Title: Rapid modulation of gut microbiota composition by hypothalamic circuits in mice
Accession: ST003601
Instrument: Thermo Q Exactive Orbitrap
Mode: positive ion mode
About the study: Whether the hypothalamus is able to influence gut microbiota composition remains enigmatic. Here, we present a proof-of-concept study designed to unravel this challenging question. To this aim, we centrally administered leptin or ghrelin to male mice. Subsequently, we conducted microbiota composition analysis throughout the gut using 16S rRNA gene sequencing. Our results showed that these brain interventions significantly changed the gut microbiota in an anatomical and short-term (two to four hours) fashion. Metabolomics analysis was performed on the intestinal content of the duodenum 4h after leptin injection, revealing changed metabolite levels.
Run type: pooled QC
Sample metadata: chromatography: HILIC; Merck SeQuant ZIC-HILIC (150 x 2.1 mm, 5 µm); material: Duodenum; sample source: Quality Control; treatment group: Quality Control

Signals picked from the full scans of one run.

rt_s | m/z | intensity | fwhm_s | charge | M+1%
174 | 114.037 | 2.0e5 | 13 | - | -
174 | 175.107 | 1.6e5 | 16 | - | -
174 | 122.060 | 1.4e5 | 16 | - | -
174 | 199.108 | 1.4e5 | 16 | - | -
174 | 212.092 | 1.3e5 | 23 | - | -
174 | 228.123 | 1.1e5 | 13 | - | -
174 | 403.199 | 7.9e4 | 13 | - | -
174 | 140.082 | 6.4e4 | 147 | - | -
174 | 93.045 | 5.0e4 | 59 | - | -
174 | 178.123 | 4.8e4 | 52 | - | -
174 | 117.066 | 3.9e4 | 29 | - | -
177 | 84.081 | 1.7e6 | 121 | - | -
177 | 482.293 | 1.4e6 | 19 | 1 | 30
177 | 371.192 | 2.9e5 | 16 | - | -
177 | 675.333 | 2.7e5 | 16 | 1 | 45
177 | 382.440 | 2.2e5 | 10 | - | -
177 | 122.027 | 1.7e5 | 13 | - | -
177 | 108.081 | 1.2e5 | 19 | - | -
177 | 85.067 | 7.6e4 | 75 | - | -
177 | 103.095 | 4.4e4 | 65 | - | -
177 | 245.186 | 3.8e4 | 52 | - | -
180 | 233.113 | 8.6e5 | 13 | - | -
180 | 215.103 | 6.3e5 | 16 | - | -
180 | 272.160 | 5.8e5 | 13 | - | -
180 | 210.149 | 5.4e5 | 16 | - | -
180 | 120.065 | 5.1e5 | 19 | - | -
180 | 317.189 | 3.6e5 | 16 | - | -
180 | 343.197 | 3.6e5 | 23 | 1 | 17
180 | 263.069 | 2.1e5 | 16 | - | -
180 | 138.066 | 1.2e5 | 10 | - | -
180 | 243.134 | 8.2e4 | 29 | - | -
180 | 203.139 | 6.2e4 | 144 | - | -
180 | 110.020 | 4.5e4 | 23 | - | -
183 | 360.362 | 1.3e6 | 10 | - | -
183 | 208.060 | 7.5e5 | 13 | - | -
183 | 104.107 | 5.5e5 | 23 | - | -
183 | 60.045 | 3.8e5 | 16 | - | -
183 | 286.176 | 2.2e5 | 23 | - | -
183 | 126.055 | 1.7e5 | 19 | - | -
183 | 375.129 | 1.5e5 | 16 | - | -
